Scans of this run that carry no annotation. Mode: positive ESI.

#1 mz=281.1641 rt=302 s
281.1663 322; 207.0910 201; 206.0875 73; 205.0844 42; 151.0285 999; 150.0262 834; 149.0230 590; 123.0354 25; 122.0332 37; 121.0281 44

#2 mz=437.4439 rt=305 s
437.4451 561; 420.3122 158; 392.2887 665; 378.1324 153; 377.1256 999; 280.1660 141; 261.0416 200; 150.0272 275; 149.0222 532; 88.1122 164

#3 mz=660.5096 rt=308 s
660.5085 919; 643.4282 167; 519.4525 23; 519.4340 21; 270.3151 51; 184.0724 999; 119.0837 21

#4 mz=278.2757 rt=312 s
261.2389 38; 243.1281 25; 218.0710 35; 205.0853 141; 158.0122 194; 149.0227 999; 121.0275 68; 98.9758 69; 93.0353 22

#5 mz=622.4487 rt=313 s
622.4507 999; 605.4139 720; 605.3141 100; 566.2492 467; 513.4160 110; 510.1892 666; 509.1883 258; 454.1228 158; 223.0450 124; 119.0842 113

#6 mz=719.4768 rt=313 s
719.4713 999; 702.5068 54; 702.4578 630; 659.2968 63; 604.5455 345; 604.5259 143; 441.3081 148; 282.2790 61; 219.1725 458; 184.0737 253

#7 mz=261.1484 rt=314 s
201.0643 797; 160.0053 327; 159.0410 115; 158.9992 77; 141.0339 72; 141.0023 343; 140.0019 216; 99.9807 273; 98.9743 999; 59.0646 187

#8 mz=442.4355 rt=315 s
442.4360 999; 425.4219 399; 425.3797 133; 425.3622 133; 425.3107 133; 424.3717 332; 393.3786 192; 384.3241 211; 88.1147 179; 59.0625 969

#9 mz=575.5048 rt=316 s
575.5005 999; 413.4064 30; 281.7379 8; 280.1618 133; 279.1594 131; 206.0920 33; 205.0890 80; 150.0244 35; 149.0224 87; 59.0646 8

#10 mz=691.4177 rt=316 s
691.4125 551; 413.2654 999; 301.1391 361

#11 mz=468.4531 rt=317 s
468.4529 999; 451.4480 203; 451.3761 274; 450.4331 191; 433.3860 105; 283.1751 274; 180.1732 90; 133.0913 117; 89.0612 79; 59.0626 358

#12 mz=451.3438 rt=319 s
451.3490 999; 434.3480 208; 433.4072 59; 391.3138 77; 391.1979 56; 352.3624 53; 173.0828 84; 149.0221 42; 60.0665 94; 59.0631 356

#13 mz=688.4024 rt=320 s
688.4075 999; 670.5364 75; 630.4506 682; 586.1822 377; 573.4869 106; 571.3781 254; 393.2966 97; 392.2900 187; 391.2782 67; 219.1738 68

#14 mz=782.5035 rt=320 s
724.5526 242; 723.4878 999; 665.4631 194; 641.4252 151; 599.5074 351; 577.5152 215; 564.3510 212; 207.9986 238; 184.0731 347; 146.9810 131

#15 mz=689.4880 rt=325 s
678.5024 193; 672.5093 423; 654.5071 494; 631.4476 999; 621.3630 259; 587.1715 468; 572.3542 320; 393.2890 309; 184.0713 314; 59.0619 251

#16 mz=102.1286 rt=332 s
102.1279 784; 61.0660 20; 60.0828 285; 60.0475 999; 58.0680 23

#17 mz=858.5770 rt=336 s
800.5102 185; 798.5451 142; 778.5538 102; 741.4282 112; 673.6210 122; 673.5193 999; 219.1720 124; 207.9974 272; 184.0723 165; 74.0982 272

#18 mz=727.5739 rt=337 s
727.5690 999; 709.5719 10; 668.4274 75; 667.4297 14; 544.4360 44; 543.4330 11; 522.4507 15; 449.3557 42; 184.0724 213; 146.9803 9

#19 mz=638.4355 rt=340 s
638.4302 771; 621.3083 999; 565.2469 147; 509.1871 196; 453.1204 59; 335.1774 45; 279.1132 29; 271.2067 24; 223.0512 23; 88.1137 136

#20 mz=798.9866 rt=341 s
780.6406 263; 741.5593 95; 618.6012 108; 614.5386 108; 614.5093 137; 613.5227 999; 391.2814 869; 327.2904 144; 184.0751 91; 149.0225 192

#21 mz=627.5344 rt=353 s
627.5327 999; 625.5358 7; 609.4616 43; 497.4114 100; 420.3836 13; 395.3170 8; 341.3046 126; 269.2282 6; 267.2679 6; 203.1788 10

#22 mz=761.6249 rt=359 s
703.5743 999; 620.5331 20; 184.0732 283

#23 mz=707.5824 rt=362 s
705.2867 53; 186.0781 63; 185.0766 298; 184.0736 999; 125.0001 30

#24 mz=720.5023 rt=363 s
622.4892 171; 605.5482 698; 579.5227 200; 579.4762 235; 577.5117 90; 385.2743 510; 336.2328 192; 186.0777 92; 185.0772 224; 184.0736 999

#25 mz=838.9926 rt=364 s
838.9955 26; 697.5164 40; 654.5529 240; 653.5487 999

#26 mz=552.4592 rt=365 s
552.4653 727; 535.4506 155; 534.4838 118; 517.4199 873; 339.2861 137; 337.2765 999; 311.2557 301; 281.2141 78; 263.2407 111; 255.1931 107

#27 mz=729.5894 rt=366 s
729.5815 999; 727.2590 44; 711.5803 60; 670.4496 165; 669.4419 23; 546.4581 90; 524.4736 48; 184.0736 512; 146.9821 25; 125.0003 23

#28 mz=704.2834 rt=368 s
185.0761 130; 184.0733 999; 125.0001 22

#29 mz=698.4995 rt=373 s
698.5086 999; 681.4703 519; 557.4922 120; 547.3960 19; 388.2605 126; 360.2293 16; 339.2878 29; 311.2578 220; 309.2393 18; 119.0863 77

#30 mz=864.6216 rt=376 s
806.5679 999; 679.5644 188; 184.0735 83

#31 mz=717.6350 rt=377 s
715.2983 90; 699.5788 170; 576.5054 65; 184.0731 999; 125.0002 73; 86.0981 30

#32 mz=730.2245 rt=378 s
712.5737 160; 711.5747 59; 589.5117 62; 550.5248 57; 549.5307 36; 532.5111 40; 310.3109 81; 308.2973 90; 185.0751 76; 184.0733 999

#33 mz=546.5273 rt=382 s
546.5240 999; 529.3791 52; 528.5278 95; 528.5031 30; 280.2784 13; 280.2596 32; 264.2762 28; 262.2541 466; 250.2525 81

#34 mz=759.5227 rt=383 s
757.1508 151; 497.3422 21; 185.0759 413; 184.0732 999; 125.0002 63; 86.0981 26

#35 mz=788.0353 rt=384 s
782.5691 37; 603.5343 999; 184.0725 68

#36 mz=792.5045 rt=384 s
651.5253 167; 650.5236 28; 607.5554 999; 606.5534 318; 605.5498 213

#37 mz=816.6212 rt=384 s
758.5677 999; 675.5297 56; 631.5650 573; 184.0733 131

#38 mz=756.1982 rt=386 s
754.5493 75; 738.5822 583; 696.4670 89; 576.5321 168; 572.4574 72; 558.5312 72; 558.5112 53; 262.2543 59; 185.0783 47; 184.0732 999

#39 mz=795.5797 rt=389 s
795.5768 546; 778.5580 199; 777.6109 23; 654.5520 102; 610.5626 26; 608.5682 20; 579.5341 999

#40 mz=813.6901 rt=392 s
813.6805 999; 726.5142 16; 628.5377 579; 627.5403 58; 606.5533 28; 342.3108 30; 341.3050 29; 207.9975 43; 184.0737 209

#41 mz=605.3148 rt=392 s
605.3137 999; 603.4044 9; 575.3030 338; 570.4573 8; 441.2940 9; 347.1764 9; 338.2753 14; 337.2800 11; 117.0096 57

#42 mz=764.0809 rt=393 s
746.6111 298; 728.6088 91; 706.5424 121; 623.5032 999; 606.5433 106; 601.5193 177; 584.5727 264; 579.5365 110; 578.5256 168; 184.0715 437

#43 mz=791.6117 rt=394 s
650.5206 38; 606.5519 999; 605.5492 178; 184.0734 38

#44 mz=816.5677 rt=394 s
816.5690 999; 758.5674 557; 675.5325 446; 631.5642 850; 184.0732 91

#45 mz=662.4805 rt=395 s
662.4821 999; 645.4474 398; 511.3798 566; 493.3596 63; 377.3031 122; 359.2975 121; 317.2875 101; 177.0926 168; 133.0622 37; 119.0884 90

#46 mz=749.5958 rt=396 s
731.5103 84; 608.5104 471; 607.5067 40; 509.2818 81; 508.2824 47; 386.2780 999; 385.2737 786; 365.2648 360; 364.2612 504; 184.0733 64

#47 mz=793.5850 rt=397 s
793.5838 999; 791.0604 9; 735.5797 21; 652.5374 270; 651.5302 25; 608.5590 102; 607.5565 30; 606.5486 36; 185.0762 16; 184.0735 106

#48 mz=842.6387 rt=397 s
784.5834 999; 701.5516 22; 657.5792 441; 184.0733 91

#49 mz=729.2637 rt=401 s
711.5981 999; 710.5952 465; 567.5516 94; 549.5431 361; 548.5405 313; 531.5351 101; 530.5305 75; 265.2712 130; 264.2700 361; 184.0751 55

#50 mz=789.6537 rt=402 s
731.6036 796; 730.4860 25; 605.5530 67; 604.5385 999; 603.5352 105; 184.0740 215

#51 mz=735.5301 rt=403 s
733.2277 150; 552.5062 24; 497.3434 44; 496.3393 31; 479.3311 29; 185.0757 448; 184.9617 21; 184.0731 999; 125.0004 77; 86.0975 33

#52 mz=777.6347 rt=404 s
636.5349 998; 592.5459 264; 393.2864 173; 392.2818 423; 391.2792 455; 390.2779 323; 388.2814 526; 387.2786 999; 386.2756 993; 385.2744 368

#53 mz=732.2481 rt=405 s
713.5945 31; 591.5237 43; 590.5209 30; 185.0744 80; 184.0731 999; 124.9998 24

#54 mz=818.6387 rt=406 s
760.5842 999; 677.5465 131; 633.5723 27; 184.0728 221

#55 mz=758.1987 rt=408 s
755.6054 21; 740.6153 21; 339.2932 22; 185.0779 55; 184.0731 999; 125.0001 25

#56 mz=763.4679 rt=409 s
761.1615 59; 187.0804 44; 186.0776 328; 185.0762 449; 184.0732 999; 124.9990 29

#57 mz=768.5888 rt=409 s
768.5826 999; 760.5814 84; 627.5337 404; 184.0731 150

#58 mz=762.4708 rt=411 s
760.1584 120; 497.3419 21; 385.2740 20; 186.0778 258; 185.0760 494; 184.0732 999; 125.0003 63; 86.0978 26

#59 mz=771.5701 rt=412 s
760.5792 999; 753.6038 894; 723.4913 119; 630.5412 453; 629.5403 97; 628.5360 100; 591.5525 342; 573.5441 209; 262.2521 74; 184.0729 548

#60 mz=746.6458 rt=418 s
605.5408 999; 604.5389 216; 603.5334 132; 184.0736 112

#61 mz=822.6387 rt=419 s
822.6362 659; 804.6336 999; 660.5972 33; 642.5789 389; 626.5816 34; 624.5710 307; 612.5675 42; 264.2698 76; 262.2536 36; 184.0724 26

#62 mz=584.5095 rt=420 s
567.4932 125; 549.4761 999; 339.2738 42; 338.2823 80; 337.2704 47; 313.2628 319; 312.2616 448; 311.2590 255; 287.2515 59; 286.2461 75

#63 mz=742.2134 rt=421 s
724.6040 938; 627.5502 341; 627.5287 335; 603.5350 143; 601.5169 999; 562.5660 194; 287.2344 167; 278.2944 140; 264.2665 199; 184.0724 173

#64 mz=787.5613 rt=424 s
785.0929 180; 525.3730 33; 185.0757 417; 184.0731 999; 125.0002 66; 86.0977 25

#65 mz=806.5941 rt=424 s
788.6400 999; 748.5843 56; 644.5986 81; 626.5858 463; 610.5943 22; 608.5754 140; 264.2693 20; 262.2526 197; 184.0726 101

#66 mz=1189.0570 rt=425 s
1189.0573 96; 1183.7194 286; 1183.3834 999; 1177.7278 82; 1173.2632 102; 1120.6973 116; 1120.3588 363; 1087.3385 74; 937.1082 64; 289.1514 62

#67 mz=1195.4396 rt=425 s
1189.7268 107; 1184.3910 145; 1184.0500 999; 1178.3794 75; 1173.7618 44; 1140.0345 61; 1121.3650 48; 1121.0200 303; 1088.0085 74; 289.1501 52

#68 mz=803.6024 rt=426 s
785.5692 112; 662.5569 769; 537.3174 105; 416.3244 143; 415.3213 160; 414.3080 999; 413.3032 816; 391.2802 363; 390.2778 478; 184.0741 149

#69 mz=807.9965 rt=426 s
789.6425 999; 645.5974 55; 627.5900 424; 626.5846 70; 609.5787 134; 263.2565 112; 262.2525 160

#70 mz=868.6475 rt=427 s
810.5967 999; 683.5957 888; 184.0723 86

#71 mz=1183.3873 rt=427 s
1183.3820 999; 1177.7098 95; 1173.2621 127; 1123.7354 64; 1120.6952 123; 1120.3546 410; 1087.3373 86; 1050.1924 69; 993.6521 80; 937.1014 78

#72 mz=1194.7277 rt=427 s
1194.7380 77; 1184.0420 58; 1183.7145 299; 1183.3810 999; 1177.7058 110; 1173.2444 93; 1120.6881 67; 1120.3567 344; 1087.3330 81; 289.1510 67

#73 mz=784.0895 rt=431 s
766.6040 172; 643.5667 222; 642.5837 254; 642.5564 492; 621.5994 917; 603.5880 999; 602.5914 218; 600.5262 370; 392.2943 185; 184.0735 977

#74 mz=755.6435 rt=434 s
614.5533 69; 593.5692 373; 592.5656 63; 577.5720 202; 575.5594 999; 574.5546 224; 563.5562 157; 265.2724 269; 264.2691 360; 252.2682 60

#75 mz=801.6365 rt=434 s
801.6257 999; 783.6467 104; 741.4907 68; 622.5457 62; 621.5992 26; 604.5356 171; 603.5423 27; 340.2943 80; 339.2917 91; 184.0736 114

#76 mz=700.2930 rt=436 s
561.5457 202; 559.5200 674; 436.2563 119; 388.2458 654; 364.2650 380; 339.2784 157; 337.2990 366; 313.2762 999; 311.2646 720; 264.2653 309

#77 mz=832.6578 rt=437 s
832.6495 999; 814.6592 803; 774.5981 613; 670.6187 48; 652.6024 334; 647.5976 248; 634.5948 96; 264.2685 134; 184.0734 76

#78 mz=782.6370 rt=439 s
764.6343 999; 723.5461 205; 641.5549 555; 620.5941 249; 602.5833 577; 601.5733 41; 599.5524 107; 584.5757 117; 264.2675 235; 184.0729 265

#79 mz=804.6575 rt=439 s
746.5991 999; 663.5684 205; 540.3558 32; 417.3368 492; 415.3175 62; 390.2788 29; 388.2604 193; 184.0718 101

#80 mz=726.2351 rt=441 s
585.5424 183; 585.5153 128; 390.2796 224; 388.2599 432; 339.2870 999; 337.2779 333; 335.2513 138

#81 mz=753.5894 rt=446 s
735.5512 104; 612.5442 713; 485.2841 102; 484.2820 57; 393.2952 658; 392.2919 676; 362.2774 999; 361.2739 955; 295.3197 49; 294.3156 57

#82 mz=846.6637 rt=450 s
788.6168 868; 661.6130 999; 184.0737 86

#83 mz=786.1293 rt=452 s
768.6300 410; 767.6478 100; 623.6204 40; 606.5826 128; 605.6013 46; 588.5707 91; 264.2648 41; 185.0761 30; 184.0731 999; 125.0008 24

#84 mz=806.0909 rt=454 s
747.6206 51; 665.6095 50; 665.5795 87; 664.5681 199; 415.3058 100; 414.3079 373; 413.3077 339; 393.2937 155; 392.2934 252; 184.0733 999

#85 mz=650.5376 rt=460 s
650.5303 999; 633.5182 43; 632.6089 458; 614.6035 44; 573.4869 122; 545.4553 112; 407.3139 71; 379.2840 231; 353.2714 175; 262.2557 58

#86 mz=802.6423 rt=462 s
802.6485 999; 784.6563 893; 640.6231 338; 623.5594 153; 622.6068 354; 621.6019 96; 605.5509 375; 604.5930 224; 341.3057 176; 339.2895 162

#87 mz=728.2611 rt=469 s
710.5434 86; 587.5377 331; 464.3287 45; 462.2937 48; 390.2775 556; 339.2895 999; 337.2709 38; 305.2861 28; 292.2990 29; 265.2592 30

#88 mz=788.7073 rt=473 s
786.1427 84; 770.6620 165; 185.0759 275; 184.0733 999; 125.0000 41

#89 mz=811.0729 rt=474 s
793.6719 162; 792.6691 999; 648.6288 133; 631.6263 77; 630.6168 839; 614.6228 71; 612.6067 335; 600.6078 63; 282.2795 71; 264.2687 267

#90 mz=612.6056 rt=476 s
595.5308 93; 577.5196 999; 339.2908 560; 313.2751 514; 264.2687 219

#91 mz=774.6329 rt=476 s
774.6315 999; 772.1580 6; 633.5798 151; 184.0732 168

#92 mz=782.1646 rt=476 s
641.6187 303; 641.5877 760; 420.3171 310; 393.3404 999; 390.2826 644; 389.3000 283; 362.2712 394; 361.2729 333; 339.2783 235; 184.0724 227

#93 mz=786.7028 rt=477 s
768.6628 999; 624.6234 105; 606.6107 342; 605.6042 115; 604.6008 48; 588.6013 96; 266.2752 35; 265.2724 106; 264.2693 105; 184.0730 37

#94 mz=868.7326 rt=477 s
868.7318 999; 865.9547 10; 810.6821 79; 792.6712 257; 648.6281 19; 630.6161 109; 612.6089 25; 264.2683 24; 184.0726 10; 59.0628 27

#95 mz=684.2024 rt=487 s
684.2029 999; 682.0258 14; 445.1346 14; 429.0855 219; 355.0673 78; 341.0200 121; 281.0497 33; 266.9994 14; 221.0815 31; 147.0653 14

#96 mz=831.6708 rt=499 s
831.6750 999; 814.7081 21; 813.6909 126; 796.6919 19; 669.6572 172; 668.6535 30; 651.6444 115; 650.6447 27; 633.6311 25; 184.0737 101

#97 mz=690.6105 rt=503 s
690.6061 999; 673.5746 670; 655.5642 244; 575.5125 54; 389.3033 282; 341.3069 373; 315.2686 97; 297.2579 46; 231.2091 24; 217.1964 26

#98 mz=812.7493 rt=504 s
794.6826 999; 650.6418 156; 632.6308 579; 616.6364 78; 614.6208 271; 602.6220 71; 368.3888 32; 282.2792 58; 264.2684 159; 252.2687 45

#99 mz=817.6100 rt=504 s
815.0911 88; 799.6962 178; 186.0777 171; 185.0763 447; 184.0733 999; 125.0001 34

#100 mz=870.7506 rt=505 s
870.7440 999; 867.9633 13; 812.6959 117; 794.6859 350; 650.6390 27; 632.6315 149; 614.6215 32; 264.2686 33; 184.0741 23; 59.0633 36

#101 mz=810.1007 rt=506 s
792.6724 999; 669.6226 300; 630.6200 718; 629.6033 337; 626.5839 240; 421.3660 263; 419.3555 603; 392.2911 625; 264.2683 255; 184.0715 203

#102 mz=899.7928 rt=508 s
842.6624 24; 841.7167 999; 840.5958 34; 839.6843 212; 816.6990 51; 812.6951 97; 794.6876 158; 714.6525 206; 632.6424 55; 184.0731 117

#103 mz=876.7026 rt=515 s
818.6627 999; 735.6248 44; 691.6493 405; 690.6474 69; 689.6437 41; 184.0733 80

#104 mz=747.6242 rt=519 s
649.5228 101; 606.5491 999; 605.5772 32; 522.4482 40; 340.2861 71; 339.2894 65; 311.3269 50; 185.0778 66; 184.0736 457; 59.0630 135

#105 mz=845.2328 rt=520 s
842.9788 27; 841.9777 30; 185.0763 59; 184.0734 999; 125.0001 44

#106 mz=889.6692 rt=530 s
889.6771 921; 872.7401 357; 854.7260 999; 831.6701 160; 704.6628 150; 602.5253 136; 600.5063 142; 592.5002 84; 574.4891 249; 573.4861 119

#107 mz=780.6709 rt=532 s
780.6623 999; 745.6274 94; 577.5209 56; 549.4860 751; 548.4740 37; 507.4063 42; 489.4051 41; 392.2810 55; 389.3025 92; 313.2787 68

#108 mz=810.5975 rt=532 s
792.6671 984; 648.6284 223; 632.6305 109; 630.6158 999; 627.5313 109; 549.4882 356; 521.4589 115; 519.4344 110; 264.2680 352; 184.0744 91

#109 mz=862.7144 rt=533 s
862.7194 999; 845.7229 78; 827.7104 303; 809.6973 18; 601.5177 26; 575.5021 35; 573.4876 264; 571.4678 26; 547.4726 88; 545.4584 32

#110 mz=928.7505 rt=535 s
928.7488 310; 870.6919 999; 868.6026 110; 184.0722 63

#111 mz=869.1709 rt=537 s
866.6487 183; 845.7045 180; 844.6904 214; 826.5588 115; 825.5895 111; 825.5619 83; 810.6041 119; 809.5881 186; 684.6068 96; 184.0730 999

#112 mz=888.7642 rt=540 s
888.7563 935; 871.7327 115; 853.7306 999; 830.6743 90; 689.6443 126; 601.5179 103; 599.5034 174; 575.5024 118; 573.4899 166; 571.4712 129

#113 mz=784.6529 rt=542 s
784.6427 999; 766.6534 283; 604.6027 106; 601.5220 43; 579.5256 37; 571.4725 31; 517.4283 34; 489.3904 29; 487.3735 29; 264.2699 57

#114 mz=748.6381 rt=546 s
748.6312 999; 607.5637 52; 575.4970 26; 573.4916 64; 545.4465 25; 493.4182 46; 477.3954 55; 451.3802 104; 449.3638 55; 184.0751 39

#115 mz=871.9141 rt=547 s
869.9288 41; 869.8967 23; 185.0754 58; 184.0731 999; 124.9991 22

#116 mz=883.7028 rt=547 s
883.6965 334; 873.7122 50; 872.7079 999; 835.6088 110; 711.6259 53; 184.0734 80

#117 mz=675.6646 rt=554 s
675.6636 101; 658.6373 39; 640.6260 999; 360.3518 248

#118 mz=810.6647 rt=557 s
810.6736 999; 792.6686 126; 751.5308 24; 648.6285 52; 630.6118 205; 612.6104 24; 577.5165 59; 549.4876 24; 465.3951 51; 264.2675 64

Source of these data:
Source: Mus musculus
Sample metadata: material: sciatic nerve; time: 24 weeks of age; strain: C57BL/6; treatment: high-fat diet
Dataset: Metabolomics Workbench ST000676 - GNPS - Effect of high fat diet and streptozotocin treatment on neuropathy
